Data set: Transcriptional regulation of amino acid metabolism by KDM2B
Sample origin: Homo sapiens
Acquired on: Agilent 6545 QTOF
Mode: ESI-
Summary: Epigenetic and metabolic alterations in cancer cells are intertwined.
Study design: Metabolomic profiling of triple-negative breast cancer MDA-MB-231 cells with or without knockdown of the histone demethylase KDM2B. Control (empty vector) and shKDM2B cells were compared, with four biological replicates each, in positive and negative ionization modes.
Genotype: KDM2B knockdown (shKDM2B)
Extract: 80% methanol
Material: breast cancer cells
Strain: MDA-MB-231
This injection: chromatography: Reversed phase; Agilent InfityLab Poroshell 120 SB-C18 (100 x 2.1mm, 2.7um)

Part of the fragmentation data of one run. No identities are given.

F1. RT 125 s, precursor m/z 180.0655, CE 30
58.9931: 3 / 71.0123: 1 / 72.0075: 16 / 74.0234: 2 / 89.0225: 2 / 93.0331: 15 / 95.1292: 1 / 106.0410: 2 / 107.0486: 2 / 112.9848: 2 / 119.0485: 18 / 122.9592: 1 / 134.0599: 1 / 136.9077: 2 / 163.0393: 58 / 164.0430: 2 / 180.0651: 100

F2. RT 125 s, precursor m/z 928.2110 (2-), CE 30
128.0331: 13 / 143.0446: 13 / 160.0058: 6 / 210.0894: 7 / 254.0775: 15 / 272.0873: 34 / 294.0714: 7 / 304.0621: 14 / 306.0784: 96 / 307.0766: 7 / 326.0420: 35 / 328.0615: 28 / 338.0505: 10 / 360.0312: 13 / 611.1400: 29 / 615.1136: 6 / 633.1244: 100 / 634.1228: 16

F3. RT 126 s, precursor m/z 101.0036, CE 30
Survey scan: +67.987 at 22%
70.4716: 42 / 91.5056: 9 / 101.0036: 100

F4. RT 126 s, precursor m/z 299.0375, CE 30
61.9325: 2 / 78.9574: 7 / 79.9557: 4 / 80.9640: 7 / 94.9236: 4 / 96.9683: 21 / 124.0069: 4 / 132.9523: 2 / 150.0227: 43 / 163.0392: 3 / 178.0540: 23 / 180.0651: 9 / 221.0609: 100 / 222.0619: 4 / 253.9892: 3 / 255.0483: 3 / 265.0503: 17 / 299.0358: 25

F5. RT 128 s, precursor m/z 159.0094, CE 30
53.8954: 1 / 59.0125: 1 / 71.0265: 4 / 74.0234: 3 / 78.9574: 3 / 97.0282: 2 / 100.0079: 7 / 101.0036: 19 / 116.9274: 1 / 118.0410: 1 / 131.0137: 2 / 159.0103: 100

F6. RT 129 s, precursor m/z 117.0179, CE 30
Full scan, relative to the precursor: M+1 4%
69.9083: 5 / 73.0277: 100 / 74.0312: 5 / 99.0070: 8 / 117.0186: 23

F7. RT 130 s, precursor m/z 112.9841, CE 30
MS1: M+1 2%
54.8302: 2 / 59.5096: 2 / 68.9942: 100 / 70.9125: 4 / 111.2942: 2 / 112.9848: 5

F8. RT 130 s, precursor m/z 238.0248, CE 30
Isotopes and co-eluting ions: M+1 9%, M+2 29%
117.0186: 2 / 163.0388: 3 / 166.0480: 3 / 180.0651: 100 / 181.0685: 7 / 202.0466: 4 / 238.0244: 12

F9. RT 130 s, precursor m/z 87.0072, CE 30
69.7859: 83 / 69.9604: 15 / 87.0075: 100

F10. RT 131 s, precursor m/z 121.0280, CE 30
60.1664: 5 / 62.3334: 6 / 63.6651: 6 / 108.1155: 5 / 121.0280: 100

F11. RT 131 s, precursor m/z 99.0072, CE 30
55.0175: 100 / 71.0123: 64 / 80.9619: 99

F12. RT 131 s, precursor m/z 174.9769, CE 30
73.0278: 11 / 75.0074: 3 / 87.0437: 2 / 100.0078: 10 / 101.0037: 21 / 115.0027: 2 / 117.0174: 100 / 118.0215: 3 / 131.0152: 3 / 145.0290: 8 / 146.0258: 17 / 146.9593: 15 / 157.0133: 3

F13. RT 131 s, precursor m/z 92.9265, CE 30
55.9607: 12 / 80.1554: 12 / 81.6986: 13 / 86.2162: 13 / 92.9267: 100

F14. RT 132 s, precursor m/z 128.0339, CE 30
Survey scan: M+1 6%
69.7020: 40 / 87.2845: 6 / 87.7809: 5 / 97.7153: 11 / 102.6556: 6 / 121.6977: 6 / 128.0344: 100

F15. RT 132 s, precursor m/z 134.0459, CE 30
75.0074: 12 / 107.0350: 18 / 115.0787: 8 / 134.0465: 100

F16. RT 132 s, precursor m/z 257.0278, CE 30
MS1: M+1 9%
73.0279: 10 / 78.9574: 3 / 117.0174: 100 / 118.0215: 3 / 127.0494: 3 / 130.0856: 6 / 136.9169: 3 / 138.9993: 2 / 196.1432: 2 / 214.1922: 5 / 222.2284: 2

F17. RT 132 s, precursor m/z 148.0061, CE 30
65.0067: 97 / 78.0771: 100 / 83.1666: 90 / 96.2093: 99 / 103.7835: 94

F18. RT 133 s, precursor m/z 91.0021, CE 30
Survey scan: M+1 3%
52.4603: 57 / 54.2567: 60 / 71.3815: 100 / 72.9916: 88 / 78.4850: 65

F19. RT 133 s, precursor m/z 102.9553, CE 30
51.2352: 92 / 89.8351: 100

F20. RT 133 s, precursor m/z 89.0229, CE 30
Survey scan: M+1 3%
58.9510: 1 / 71.0123: 3 / 87.0075: 3 / 89.0233: 100

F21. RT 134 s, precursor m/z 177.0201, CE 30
78.9574: 100 / 100.0067: 3 / 101.0035: 32 / 117.0174: 9 / 131.0150: 3 / 133.0295: 6 / 146.0257: 11 / 158.9247: 40 / 175.0036: 6

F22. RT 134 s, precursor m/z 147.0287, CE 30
59.9189: 65 / 85.0281: 100 / 87.0075: 98 / 116.8614: 70 / 120.9549: 68 / 128.0125: 66 / 147.0286: 79

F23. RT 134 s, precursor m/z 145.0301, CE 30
72.9443: 14 / 78.8796: 13 / 87.0244: 42 / 101.0036: 24 / 145.0301: 100

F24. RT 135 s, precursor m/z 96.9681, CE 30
78.9574: 100 / 79.9557: 3

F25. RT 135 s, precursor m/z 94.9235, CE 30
58.7344: 17 / 61.2703: 16 / 71.3152: 30 / 83.7335: 17 / 90.2053: 16 / 94.9237: 100

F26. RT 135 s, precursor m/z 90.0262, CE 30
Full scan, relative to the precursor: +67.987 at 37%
71.0124: 51 / 72.9916: 25 / 87.0075: 31 / 90.0259: 100

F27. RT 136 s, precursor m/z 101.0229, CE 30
70.4167: 95 / 73.0277: 100 / 81.1960: 84 / 81.4310: 80

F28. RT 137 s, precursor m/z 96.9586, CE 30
78.9574: 100 / 79.9557: 3 / 96.9584: 62

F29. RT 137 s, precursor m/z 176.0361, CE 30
78.9575: 100 / 100.0069: 11 / 101.0037: 46 / 131.0137: 3 / 132.0338: 2 / 133.0294: 7 / 145.0285: 3 / 146.0259: 35 / 146.9593: 2 / 158.9248: 38 / 174.0091: 3 / 176.0343: 6

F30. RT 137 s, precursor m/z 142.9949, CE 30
54.1179: 97 / 77.6937: 100 / 80.7296: 92 / 94.1572: 97 / 114.2426: 94

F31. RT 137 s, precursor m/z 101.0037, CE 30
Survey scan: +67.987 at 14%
50.9957: 6 / 58.3833: 7 / 68.1348: 7 / 70.3547: 34 / 71.4892: 8 / 101.0034: 100

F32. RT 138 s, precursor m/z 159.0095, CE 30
61.9867: 1 / 78.9581: 3 / 100.0068: 5 / 101.0036: 22 / 115.0190: 3 / 130.9824: 3 / 149.1446: 1 / 159.0103: 100

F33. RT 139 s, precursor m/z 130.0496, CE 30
60.3234: 6 / 62.2108: 6 / 70.3047: 8 / 70.7999: 7 / 71.5098: 18 / 87.5970: 8 / 88.0388: 100 / 97.0853: 6 / 101.8475: 8

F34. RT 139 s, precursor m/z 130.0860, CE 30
71.0986: 6 / 88.0388: 100 / 89.0424: 8 / 130.0855: 94

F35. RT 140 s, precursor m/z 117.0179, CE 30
68.0671: 21 / 73.0277: 100 / 81.0470: 24 / 99.9243: 32 / 101.1260: 24

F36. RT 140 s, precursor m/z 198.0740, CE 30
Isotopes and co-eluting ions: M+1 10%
78.9574: 19 / 88.0388: 16 / 130.0856: 100 / 131.0891: 4 / 142.9456: 3 / 160.8403: 4 / 162.8379: 8 / 198.0750: 3

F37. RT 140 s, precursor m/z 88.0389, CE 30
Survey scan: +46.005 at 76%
55.9683: 16 / 60.9915: 20 / 71.0123: 65 / 72.9426: 15 / 88.0389: 100

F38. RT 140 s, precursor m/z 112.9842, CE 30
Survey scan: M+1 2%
68.9943: 100 / 112.9837: 3

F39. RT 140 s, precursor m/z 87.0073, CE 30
50.8475: 16 / 54.6493: 17 / 60.8216: 16 / 62.6822: 16 / 69.1680: 16 / 70.7553: 60 / 83.3410: 15 / 85.0839: 17 / 87.0075: 100

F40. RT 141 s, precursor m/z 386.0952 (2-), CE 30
72.9467: 16 / 74.0234: 16 / 94.5336: 11 / 101.0228: 56 / 128.0342: 81 / 143.0446: 67 / 160.0058: 12 / 177.0329: 12 / 179.0450: 22 / 210.0865: 26 / 241.5997: 11 / 254.0775: 51 / 272.0874: 100 / 304.0621: 25 / 305.0653: 13 / 306.0786: 36 / 599.7928: 11 / 735.9241: 13

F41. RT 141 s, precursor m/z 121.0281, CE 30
54.1923: 5 / 58.9931: 5 / 65.9073: 4 / 68.2935: 4 / 69.7848: 29 / 70.8423: 5 / 75.4189: 4 / 121.0282: 100

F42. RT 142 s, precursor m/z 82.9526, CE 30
66.9576: 5 / 82.9526: 100

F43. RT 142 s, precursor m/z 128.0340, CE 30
58.9519: 10 / 67.3731: 10 / 72.4493: 11 / 85.0981: 11 / 128.0346: 100

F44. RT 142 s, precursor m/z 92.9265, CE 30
58.5955: 10 / 60.7434: 11 / 63.3962: 11 / 81.7835: 10 / 91.2537: 12 / 92.9267: 100

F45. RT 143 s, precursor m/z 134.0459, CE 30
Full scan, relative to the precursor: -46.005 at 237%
75.0074: 30 / 88.0914: 10 / 107.0350: 26 / 109.0686: 11 / 120.0465: 8 / 124.0147: 10 / 134.0466: 100

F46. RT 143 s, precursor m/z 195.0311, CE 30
75.0074: 13 / 78.9575: 50 / 84.9701: 9 / 89.0034: 26 / 96.9684: 54 / 128.0344: 15 / 130.9910: 37 / 146.0259: 12 / 160.8404: 100 / 193.0154: 9

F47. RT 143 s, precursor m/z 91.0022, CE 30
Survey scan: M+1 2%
67.6768: 65 / 69.5213: 64 / 72.1293: 100

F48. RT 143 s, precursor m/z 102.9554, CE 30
50.7884: 17 / 55.3976: 18 / 57.0333: 37 / 59.0124: 100 / 62.3250: 19

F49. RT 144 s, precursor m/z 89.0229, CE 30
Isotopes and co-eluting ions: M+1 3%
52.9536: 1 / 71.0123: 3 / 72.0700: 2 / 87.0075: 1 / 89.0233: 100

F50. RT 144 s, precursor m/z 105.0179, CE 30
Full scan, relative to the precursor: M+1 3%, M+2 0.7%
59.0125: 12 / 72.9916: 57 / 75.0074: 17 / 105.0178: 100

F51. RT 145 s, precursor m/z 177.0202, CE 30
78.9574: 100 / 100.0079: 5 / 101.0036: 51 / 131.0152: 3 / 133.0295: 10 / 146.0258: 17 / 158.9247: 39 / 175.0037: 8

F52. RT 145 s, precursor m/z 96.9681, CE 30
78.9574: 100 / 79.9556: 3

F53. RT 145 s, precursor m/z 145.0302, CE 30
69.9527: 32 / 87.0244: 36 / 101.0036: 34 / 145.0303: 100

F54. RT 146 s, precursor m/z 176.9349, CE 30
78.9574: 100 / 100.0077: 8 / 101.0036: 58 / 131.0134: 4 / 133.0295: 9 / 146.0258: 23 / 158.9247: 39 / 175.0041: 9 / 176.9346: 51

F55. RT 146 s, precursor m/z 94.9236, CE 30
58.5147: 16 / 67.0288: 16 / 69.8606: 100 / 75.1667: 15 / 94.9235: 79

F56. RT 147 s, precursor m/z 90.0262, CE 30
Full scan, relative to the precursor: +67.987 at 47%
71.0123: 25 / 72.9916: 24 / 85.8936: 10 / 87.0075: 26 / 90.0266: 100

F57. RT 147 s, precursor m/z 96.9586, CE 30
78.9574: 100 / 79.9556: 3 / 96.9584: 66

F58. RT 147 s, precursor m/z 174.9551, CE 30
69.8872: 24 / 72.9917: 32 / 75.0075: 26 / 87.0075: 5 / 100.0078: 44 / 101.0037: 96 / 117.0354: 10 / 118.9648: 10 / 131.0137: 13 / 132.0338: 4 / 145.0286: 35 / 146.0260: 62 / 146.9595: 100 / 168.8492: 4 / 172.9946: 4

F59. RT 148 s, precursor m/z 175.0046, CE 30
62.0348: 3 / 72.9917: 35 / 75.0074: 19 / 87.0067: 3 / 100.0079: 41 / 101.0036: 95 / 117.0354: 10 / 118.9648: 8 / 130.0181: 4 / 131.0152: 12 / 132.0338: 7 / 145.0286: 33 / 146.0258: 86 / 146.9593: 100

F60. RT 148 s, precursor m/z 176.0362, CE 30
72.9916: 3 / 75.0074: 3 / 78.9574: 100 / 100.0077: 14 / 101.0036: 65 / 131.0152: 4 / 132.0338: 3 / 133.0295: 9 / 145.0285: 4 / 146.0259: 41 / 146.9593: 4 / 158.9247: 38 / 174.0069: 3 / 176.0343: 7

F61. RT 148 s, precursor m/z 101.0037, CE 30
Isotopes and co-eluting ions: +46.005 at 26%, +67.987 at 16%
50.9460: 6 / 57.9344: 7 / 68.8927: 7 / 101.0035: 100

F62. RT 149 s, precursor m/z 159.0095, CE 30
61.9867: 1 / 72.9916: 2 / 75.0074: 1 / 78.9581: 2 / 97.0282: 1 / 100.0068: 7 / 101.0036: 22 / 101.9001: 1 / 112.9951: 1 / 115.0190: 2 / 116.0023: 1 / 130.9824: 2 / 159.0103: 100

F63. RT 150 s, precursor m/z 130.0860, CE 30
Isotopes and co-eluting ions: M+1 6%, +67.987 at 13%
61.2222: 2 / 65.3210: 2 / 70.0243: 2 / 71.4296: 4 / 72.4774: 2 / 73.6550: 2 / 130.0856: 100

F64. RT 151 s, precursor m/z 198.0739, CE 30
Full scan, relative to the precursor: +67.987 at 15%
78.9575: 14 / 130.0857: 100 / 131.0891: 4 / 155.0812: 3 / 160.8403: 2 / 162.8380: 4

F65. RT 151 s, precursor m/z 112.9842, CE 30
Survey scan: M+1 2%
68.9943: 100 / 71.8963: 3 / 112.9837: 5

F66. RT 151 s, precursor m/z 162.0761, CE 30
51.0420: 5 / 57.0333: 20 / 58.9931: 15 / 72.9916: 13 / 82.0909: 5 / 84.0439: 8 / 86.0086: 24 / 87.0050: 29 / 99.0434: 10 / 101.0036: 100 / 103.0196: 6 / 115.0190: 7 / 117.9984: 22 / 118.9953: 34

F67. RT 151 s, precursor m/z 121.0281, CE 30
57.0023: 4 / 58.9931: 7 / 84.9590: 4 / 121.0280: 100

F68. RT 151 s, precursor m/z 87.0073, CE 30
50.3833: 17 / 50.6681: 21 / 57.1942: 18 / 67.1878: 18 / 71.4428: 53 / 87.0075: 100

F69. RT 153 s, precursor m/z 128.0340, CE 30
63.0025: 20 / 66.6437: 17 / 72.4470: 21 / 74.7892: 18 / 80.6553: 21 / 89.2532: 20 / 90.1314: 21 / 90.5092: 18 / 128.0344: 100

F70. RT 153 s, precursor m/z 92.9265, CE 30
60.4811: 11 / 71.4445: 25 / 78.0843: 13 / 92.9267: 100

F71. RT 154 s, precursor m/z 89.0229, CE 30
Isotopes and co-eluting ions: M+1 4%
69.0922: 1 / 71.0123: 4 / 72.9916: 1 / 87.0075: 2 / 89.0233: 100

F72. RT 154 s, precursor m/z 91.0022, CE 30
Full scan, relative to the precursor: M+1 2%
57.4424: 81 / 63.3861: 73 / 66.2338: 74 / 67.3873: 75 / 72.9408: 100

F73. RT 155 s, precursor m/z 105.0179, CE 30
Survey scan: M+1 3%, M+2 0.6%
59.0124: 18 / 72.9915: 62 / 75.0074: 14 / 98.1271: 4 / 105.0178: 100

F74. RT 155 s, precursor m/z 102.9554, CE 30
57.0333: 18 / 58.9931: 32 / 73.0283: 100 / 84.0169: 17
